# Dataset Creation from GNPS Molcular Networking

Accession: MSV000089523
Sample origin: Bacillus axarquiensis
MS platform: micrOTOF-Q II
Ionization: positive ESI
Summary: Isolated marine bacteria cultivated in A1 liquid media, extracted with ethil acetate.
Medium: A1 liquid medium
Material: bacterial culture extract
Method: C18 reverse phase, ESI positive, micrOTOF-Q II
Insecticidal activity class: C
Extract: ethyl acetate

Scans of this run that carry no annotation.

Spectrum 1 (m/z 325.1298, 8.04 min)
strong (>30%): 105.041 132.057 160.047 279.123 295.169 323.126
medium (5-30%): 95.012 109.086 123.089 125.070 133.052 288.118 308.124 309.154

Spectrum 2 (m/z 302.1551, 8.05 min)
strong (>30%): 98.054 107.051 130.066 255.120 268.112 282.120 283.127 284.138 285.148 286.141 300.134
medium (5-30%): 269.108 271.117 287.084

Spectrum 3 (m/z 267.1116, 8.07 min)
strong (>30%): 267.115
medium (5-30%): 91.046 96.078 103.051 105.060 106.061 110.058 131.087 133.048 135.121 136.166 140.058 152.021 265.129

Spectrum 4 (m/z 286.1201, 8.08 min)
strong (>30%): 267.112 268.114
medium (5-30%): 91.046 104.062 115.054 125.023 134.057 152.055 154.064 269.125 270.082 284.110
weak (<5%): 156.111 260.122

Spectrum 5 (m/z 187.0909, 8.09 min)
strong (>30%): 89.036 102.047 103.051 104.044 105.059 107.071 111.059 115.063 116.052 117.066 119.057 120.063 131.067 145.032

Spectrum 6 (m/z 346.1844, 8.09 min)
strong (>30%): 106.051 122.065 136.066 280.103 283.132 300.127 302.128 312.154 328.180 330.122 344.184
medium (5-30%): 109.044 280.206 313.160

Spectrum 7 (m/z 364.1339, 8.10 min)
strong (>30%): 105.045 130.062 132.061 277.129 278.035 285.113 332.104 344.119 345.091 346.107 347.134 348.139 362.196
medium (5-30%): 99.047

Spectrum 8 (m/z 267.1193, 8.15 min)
strong (>30%): 103.053 267.117
medium (5-30%): 97.012 99.042 105.058 107.041 108.059 115.052 124.076 130.059 133.063 143.067 224.170 265.112

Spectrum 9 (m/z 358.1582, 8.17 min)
strong (>30%): 105.066 122.056 129.998 136.058 250.151 269.092 281.242 285.116 296.134 297.163 339.134 340.140 341.130 356.172

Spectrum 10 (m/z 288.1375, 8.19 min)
strong (>30%): 125.070 130.063 268.114
medium (5-30%): 100.076 103.048 115.046 117.059 118.062 119.061 120.040 132.041 148.060 269.131 286.130

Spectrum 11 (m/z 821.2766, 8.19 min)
strong (>30%): 95.006 251.960 264.078 287.145 344.018 372.102 387.311 474.109 514.214 544.117 612.289 613.997 671.096 821.280

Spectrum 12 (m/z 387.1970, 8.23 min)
strong (>30%): 123.077 312.136 369.193 370.183 385.170
medium (5-30%): 102.087 110.087 130.061 136.063 282.122 310.105 368.173 371.202 385.288

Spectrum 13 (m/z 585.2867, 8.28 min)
strong (>30%): 585.287
medium (5-30%): 308.107
weak (<5%): 285.122 288.157 333.097 343.185 344.092 353.080 364.212 376.997 407.165 545.102 554.225 576.242

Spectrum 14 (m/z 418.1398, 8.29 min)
strong (>30%): 302.096
medium (5-30%): 98.057 112.102 114.095 125.075 259.095 270.083 288.089 291.098 303.103 306.151 344.135 416.149 416.272

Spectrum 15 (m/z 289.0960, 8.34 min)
strong (>30%): 125.068 289.096
medium (5-30%): 115.050 121.065 126.069 132.043 153.064 273.111 287.133
weak (<5%): 104.060 114.058 117.052 118.060 271.138

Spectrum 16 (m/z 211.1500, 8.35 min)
strong (>30%): 98.058 114.090 138.125
medium (5-30%): 94.064 95.058 96.074 97.037 109.074 110.053 115.055 121.076 127.078 153.062 211.149

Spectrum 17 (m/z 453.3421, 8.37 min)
strong (>30%): 453.343
medium (5-30%): 100.109 435.332 436.338
weak (<5%): 98.058 101.112 111.042 112.072 120.080 128.071 245.142 326.290 336.232 451.178

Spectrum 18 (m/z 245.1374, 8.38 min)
strong (>30%): 103.053 120.080
medium (5-30%): 98.054 121.083 125.071 154.074
weak (<5%): 91.050 104.055 105.070 112.027 126.075 131.048 137.070 153.067

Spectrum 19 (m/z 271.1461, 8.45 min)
strong (>30%): 271.143
medium (5-30%): 103.051 107.067 118.055 121.065
weak (<5%): 91.042 95.057 104.053 105.057 119.073 120.050 131.062 133.075 136.072

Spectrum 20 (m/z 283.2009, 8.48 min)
strong (>30%): 283.202
medium (5-30%): 111.087 267.111
weak (<5%): 97.076 103.051 108.096 109.066 123.091 124.076 130.070 137.104 140.053 266.117 268.112

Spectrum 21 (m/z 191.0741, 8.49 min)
strong (>30%): 93.047 96.044 103.052 104.042 105.049 110.027 115.059 118.063 128.044 130.066 131.056 134.060 146.071 149.089

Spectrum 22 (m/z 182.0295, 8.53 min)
strong (>30%): 123.019 124.022 136.022 164.016
medium (5-30%): 86.003 94.992 98.003 99.018 109.007 111.984 120.040 137.032 152.020 165.013

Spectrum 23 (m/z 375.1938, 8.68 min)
strong (>30%): 375.196
medium (5-30%): 285.181
weak (<5%): 97.072 98.072 109.065 120.039 125.066 153.138 267.122 313.123 328.124 332.123 357.167 373.152

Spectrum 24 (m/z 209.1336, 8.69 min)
strong (>30%): 103.053 120.079
medium (5-30%): 104.058 121.080
weak (<5%): 91.051 94.061 98.055 102.049 109.077 118.062 119.068 122.079 133.075 135.091

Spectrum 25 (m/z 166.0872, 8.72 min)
strong (>30%): 95.056 103.053 120.076 133.075
medium (5-30%): 104.061 105.050 107.065 108.043 111.112 117.059 130.064 136.098 149.101 164.011

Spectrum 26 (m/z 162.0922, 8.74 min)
strong (>30%): 104.050 105.068 120.082
medium (5-30%): 91.053 93.045 102.045 103.051 110.061 117.016 118.066 119.063 132.079 134.073

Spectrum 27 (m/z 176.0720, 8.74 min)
strong (>30%): 103.051 118.066 130.064
medium (5-30%): 102.042 104.055 131.069
weak (<5%): 91.049 113.037 117.074 120.044

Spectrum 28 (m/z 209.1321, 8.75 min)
strong (>30%): 103.052 120.080
medium (5-30%): 104.056 121.079 135.092
weak (<5%): 91.049 93.058 94.063 109.073 133.076 136.093 149.106 163.125 209.135

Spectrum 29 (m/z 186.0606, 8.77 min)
strong (>30%): 126.037
medium (5-30%): 97.008 99.026 112.022 113.026 127.041 128.031
weak (<5%): 100.031 114.030

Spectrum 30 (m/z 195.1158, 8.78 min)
strong (>30%): 107.060 121.074 133.075 135.092 149.107
medium (5-30%): 93.047 94.063 104.049 106.057 119.063 122.078 134.085 136.097 150.115

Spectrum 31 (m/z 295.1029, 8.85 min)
strong (>30%): 123.077
medium (5-30%): 105.069 124.079 144.044 179.072 211.075 263.138 265.120 277.129 278.064 278.172 279.112 282.142 293.147

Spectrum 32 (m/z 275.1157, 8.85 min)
strong (>30%): 105.038 107.056 109.072 118.062 127.052 128.065 154.064 273.145
medium (5-30%): 91.046 117.057 120.062 130.060 146.067 155.098

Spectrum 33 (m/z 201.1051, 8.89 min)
strong (>30%): 112.051 118.060 130.066 158.064
medium (5-30%): 102.043 103.051 105.049 107.079 109.097 111.114 123.070 129.035 132.072 156.124

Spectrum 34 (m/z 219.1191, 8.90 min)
strong (>30%): 91.047 103.050 104.048 106.076 107.055 115.079 118.068 121.072 130.083 135.083 143.075 146.081 157.078 201.113

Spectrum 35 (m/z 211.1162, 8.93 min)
strong (>30%): 94.062 115.055 154.064
medium (5-30%): 91.048 93.056 107.060 116.058 117.064 121.070 130.065 131.073 139.049 140.047 181.081

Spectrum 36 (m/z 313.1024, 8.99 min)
strong (>30%): 281.091
medium (5-30%): 96.080 109.081 117.067 120.075 263.079 282.096 283.115 284.172 285.110 285.176 295.125 296.141 311.147

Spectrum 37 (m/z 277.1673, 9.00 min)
strong (>30%): 107.046 111.043 121.068 122.083 129.056 138.081 275.145
medium (5-30%): 106.061 114.053 125.089 127.049 130.062 180.044 263.115

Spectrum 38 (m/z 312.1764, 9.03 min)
strong (>30%): 281.093
medium (5-30%): 95.044 103.050 110.091 125.072 130.069 137.101 254.090 280.127 284.164 293.125 294.114 295.091 310.123

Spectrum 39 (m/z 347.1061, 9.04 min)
strong (>30%): 347.109
medium (5-30%): 130.059 317.061 328.119 329.132 345.161
weak (<5%): 96.045 249.112 271.094 299.046 300.037 304.108 318.055 320.195

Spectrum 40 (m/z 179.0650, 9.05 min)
strong (>30%): 95.028 95.996 108.007 109.004 114.111 117.068 164.044
medium (5-30%): 111.054 119.052 120.048 136.023 137.048 149.046 163.060

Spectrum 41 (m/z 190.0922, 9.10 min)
strong (>30%): 91.046 104.049 115.058 116.039 120.037 127.013 129.045 134.061
medium (5-30%): 105.026 106.061 108.055 117.067 139.048 147.096

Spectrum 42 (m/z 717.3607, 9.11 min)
strong (>30%): 326.142 345.122 352.102 361.134 376.126 378.156 386.135 395.136 405.153 435.142 458.117 473.194 630.295 715.339

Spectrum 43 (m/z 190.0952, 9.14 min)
strong (>30%): 91.051 92.069 103.051 104.050 106.072 108.043 115.051 119.057 123.063 123.961 133.047 143.110 145.071 163.091

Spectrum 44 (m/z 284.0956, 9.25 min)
strong (>30%): 267.115
medium (5-30%): 98.054 103.050 107.045 115.053 128.047 130.065 131.067 145.124 154.060 155.057 167.063 266.123 268.114

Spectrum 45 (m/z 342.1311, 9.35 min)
strong (>30%): 342.133
medium (5-30%): 282.058 326.088
weak (<5%): 103.061 154.084 160.053 198.077 263.077 280.044 283.059 296.060 314.179 325.133 340.181

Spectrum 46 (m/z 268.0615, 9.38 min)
strong (>30%): 95.011 98.978 105.063 107.052 110.057 112.018 113.047 119.058 120.068 121.081 140.049 188.036 189.040 266.128

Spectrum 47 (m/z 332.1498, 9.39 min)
strong (>30%): 130.060 284.104 314.147
medium (5-30%): 96.042 128.102 285.120 286.169 295.107 296.117 299.090 301.102 315.138 316.120 330.160

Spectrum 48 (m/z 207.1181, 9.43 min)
strong (>30%): 94.057 103.045 105.048 106.051 107.060 117.052 121.073 122.081 133.072 135.091
medium (5-30%): 109.070 130.058 147.089 191.119

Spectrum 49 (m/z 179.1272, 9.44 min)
strong (>30%): 93.053 95.052 105.036 107.061 108.038 110.053 117.067 120.039 121.079 135.002 135.090 137.065 140.029 153.134

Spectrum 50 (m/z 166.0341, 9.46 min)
strong (>30%): 95.056 97.008 97.073 98.009 105.067 125.008 125.065 166.032
medium (5-30%): 99.011 109.051 111.047 122.080 123.065 133.044

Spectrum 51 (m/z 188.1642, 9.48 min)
strong (>30%): 104.041 110.029 120.079 122.002 126.037 128.134 130.060 132.097 151.111
medium (5-30%): 103.055 116.050 128.069 143.071
weak (<5%): 130.921

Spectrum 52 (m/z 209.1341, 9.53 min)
strong (>30%): 121.076 163.124
medium (5-30%): 95.054 106.061 107.061 108.064 109.067 120.069 122.079 133.075 135.086 137.105 147.093 148.085

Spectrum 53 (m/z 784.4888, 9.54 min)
strong (>30%): 767.464 784.484
medium (5-30%): 397.245 459.161 768.463 769.467
weak (<5%): 298.120 300.184 353.237 386.067 511.264 625.091 635.393 723.424

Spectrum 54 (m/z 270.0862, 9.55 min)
strong (>30%): 140.046
medium (5-30%): 91.050 93.056 95.008 101.035 110.104 116.043 121.072 123.099 135.093 169.051 186.070 213.057 253.119

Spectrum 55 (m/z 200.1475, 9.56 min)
strong (>30%): 115.051 116.057 128.057 129.049 143.072 170.095
medium (5-30%): 103.046 104.044 117.062 118.061 130.084 132.071 142.065 171.101

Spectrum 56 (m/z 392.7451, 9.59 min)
strong (>30%): 290.212 349.116 377.240
medium (5-30%): 107.053 111.044 122.058 130.073 262.225 305.164 334.113 350.122 374.146 376.114 391.171

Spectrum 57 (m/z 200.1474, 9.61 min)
strong (>30%): 115.052 116.061 128.057 143.074 170.098
medium (5-30%): 107.051 117.056 119.052 129.058 130.066 142.067 144.077 171.101 200.146

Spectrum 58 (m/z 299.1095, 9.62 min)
strong (>30%): 297.158
medium (5-30%): 272.171 279.147 280.157
weak (<5%): 92.047 93.069 108.059 111.053 115.047 118.066 154.054 213.074 270.125 281.104

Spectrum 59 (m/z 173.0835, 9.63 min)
strong (>30%): 94.057 107.039 113.029 114.029 117.075 118.065 122.083 128.058 131.063 135.044
medium (5-30%): 91.050 105.036 116.078 129.066

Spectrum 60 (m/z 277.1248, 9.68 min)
strong (>30%): 94.064 103.054 107.072 110.076 115.053 117.056 121.081 132.057 136.071 168.073 258.122 260.080 261.077 275.185

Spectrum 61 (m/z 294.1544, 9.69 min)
strong (>30%): 103.051 105.054 113.073 118.063 120.085 146.067 173.082 277.122 280.136 292.149
medium (5-30%): 115.052 129.044 264.156 265.206

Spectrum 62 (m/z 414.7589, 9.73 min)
strong (>30%): 99.049 109.058 133.092 255.073 285.151 300.120 339.136 361.063 374.115 381.135 397.123 398.255 412.308 413.166

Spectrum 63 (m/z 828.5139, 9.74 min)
strong (>30%): 133.076 136.088 301.291 344.149 377.136 384.162 416.146 417.131 437.233 503.218 579.278 637.722 812.482 813.493

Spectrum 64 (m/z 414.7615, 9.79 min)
strong (>30%): 396.120 412.318 413.179
medium (5-30%): 97.009 98.086 103.044 108.090 255.051 271.170 284.119 300.118 380.315 395.154 412.189

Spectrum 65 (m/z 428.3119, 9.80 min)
strong (>30%): 428.309
medium (5-30%): 116.060 146.076 285.122 300.131 310.218 314.129 370.267 381.092 400.256 409.128 410.225 411.102 426.288

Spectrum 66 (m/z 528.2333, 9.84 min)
strong (>30%): 130.065 286.155
medium (5-30%): 172.088 243.086 288.158 303.102 318.124 366.706 407.141 510.205 511.143 525.266 526.189 528.230

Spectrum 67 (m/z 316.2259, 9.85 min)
strong (>30%): 316.224
medium (5-30%): 286.174 297.137 299.121 300.192
weak (<5%): 130.061 146.067 256.204 270.110 272.205 277.109 284.148 301.216 314.200

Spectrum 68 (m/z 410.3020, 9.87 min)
strong (>30%): 410.303
weak (<5%): 105.073 134.090 272.151 281.162 300.137 316.151 339.106 339.249 376.133 378.185 394.276 395.285 408.165

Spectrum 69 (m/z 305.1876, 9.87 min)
strong (>30%): 103.053 105.067 120.076 146.094
medium (5-30%): 91.045 117.057 119.079 129.067 130.072 131.082 288.144 289.124 292.196 303.135

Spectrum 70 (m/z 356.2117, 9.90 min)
strong (>30%): 354.175
medium (5-30%): 97.061 121.061 294.099 297.086 309.144 310.128 321.229 327.173 337.149 338.143 339.160 340.132 354.294

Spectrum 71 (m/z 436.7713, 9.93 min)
strong (>30%): 107.094 108.036 150.085 257.217 262.093 280.098 287.112 301.147 303.174 312.144 321.142 329.074 434.245 435.170

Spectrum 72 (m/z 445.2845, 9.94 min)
strong (>30%): 106.031 110.058 133.085 274.164 289.205 325.129 346.119 353.222 397.173 398.067 425.134 426.282 430.342 443.226

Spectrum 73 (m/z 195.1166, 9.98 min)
strong (>30%): 105.051 121.071 133.070
medium (5-30%): 93.053 106.057 107.062 119.060 120.065 122.087 130.067 134.081 135.094 149.106 177.099

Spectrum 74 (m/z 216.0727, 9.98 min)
strong (>30%): 89.039 103.049 115.049 117.055
medium (5-30%): 91.059 95.055 102.046 105.033 112.031 116.058 130.060 131.067 154.058 161.096

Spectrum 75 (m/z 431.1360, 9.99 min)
strong (>30%): 412.122 413.125
medium (5-30%): 106.074 144.074 267.124 306.086 311.109 314.056 358.112 365.236 414.167 428.209 429.164 429.309

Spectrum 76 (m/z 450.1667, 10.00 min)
strong (>30%): 326.126 388.330 430.159 431.120 433.180 448.208 448.337
medium (5-30%): 112.088 294.143 305.096 316.106 340.225 404.258 434.182

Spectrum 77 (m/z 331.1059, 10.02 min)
strong (>30%): 331.110
medium (5-30%): 130.066
weak (<5%): 92.058 94.058 99.031 105.071 108.068 115.054 116.049 117.051 158.059 312.195 313.122 329.189

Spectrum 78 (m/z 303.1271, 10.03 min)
strong (>30%): 259.122 285.112
medium (5-30%): 103.053 105.043 111.060 116.050 130.060 132.056 257.128 274.142 286.119 287.120 288.109 301.147

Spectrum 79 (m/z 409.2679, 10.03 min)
strong (>30%): 409.269
medium (5-30%): 122.065 290.213 291.212 308.223 347.264 391.257 407.190
weak (<5%): 123.074 136.076 262.215 310.228 365.249 392.267

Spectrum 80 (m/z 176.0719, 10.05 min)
strong (>30%): 104.047 105.066 117.055 119.055 129.048 133.047
medium (5-30%): 92.046 95.025 95.890 115.037 121.995 131.088
weak (<5%): 157.148

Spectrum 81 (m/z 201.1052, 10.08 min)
strong (>30%): 103.051 107.046
medium (5-30%): 89.028 95.058 102.037 104.052 105.060 115.055 116.055 117.050 120.057 121.059 130.063 141.965

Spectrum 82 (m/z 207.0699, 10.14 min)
strong (>30%): 109.030
medium (5-30%): 91.052 105.062 107.089 110.034 115.057 116.066 120.075 124.082 125.012 149.026 160.075 161.058 207.067

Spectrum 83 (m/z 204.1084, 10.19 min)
strong (>30%): 103.052 104.051 115.054 117.062 144.080
medium (5-30%): 90.042 91.050 102.039 105.071 118.061 128.064 130.064 147.089 155.067

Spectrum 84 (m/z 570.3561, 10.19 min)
strong (>30%): 277.124 283.175 310.121 327.197 371.217 388.161 503.326 537.199 547.336 553.218 568.225 568.349
medium (5-30%): 108.035 518.213

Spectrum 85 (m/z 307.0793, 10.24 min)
strong (>30%): 106.042 261.078 290.114
medium (5-30%): 107.042 118.053 134.036 144.045 262.080 263.088 277.121 279.085 289.079 291.122 305.113

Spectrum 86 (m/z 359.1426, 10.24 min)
strong (>30%): 313.132 341.130 342.151
medium (5-30%): 103.052 116.047 123.084 287.172 296.173 298.139 314.128 324.143 340.154 343.180 357.183

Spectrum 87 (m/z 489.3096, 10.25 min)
strong (>30%): 284.166 309.184 353.213 487.199
medium (5-30%): 256.088 265.062 283.180 287.080 295.055 307.093 325.067 359.167 415.249 471.259

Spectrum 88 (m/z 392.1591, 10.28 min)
strong (>30%): 392.162
medium (5-30%): 303.136 310.125 329.081 346.153 373.158 374.150 376.139
weak (<5%): 125.073 270.106 347.133 375.145 375.269 390.227

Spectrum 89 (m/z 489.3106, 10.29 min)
strong (>30%): 309.199 315.131 338.189 351.146 371.199 427.158 441.263 487.239
medium (5-30%): 307.183 348.147 356.099 375.142 429.274 471.169

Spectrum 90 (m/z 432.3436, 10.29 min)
strong (>30%): 430.323 432.347
medium (5-30%): 98.094
weak (<5%): 109.115 111.072 130.070 153.014 285.108 304.122 312.128 326.168 363.156 374.336 430.134

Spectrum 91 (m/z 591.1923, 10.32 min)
strong (>30%): 121.026 137.021 295.092 362.133 378.128 398.154 414.149 573.178 574.179
medium (5-30%): 279.094 380.147 396.129 455.174 471.163
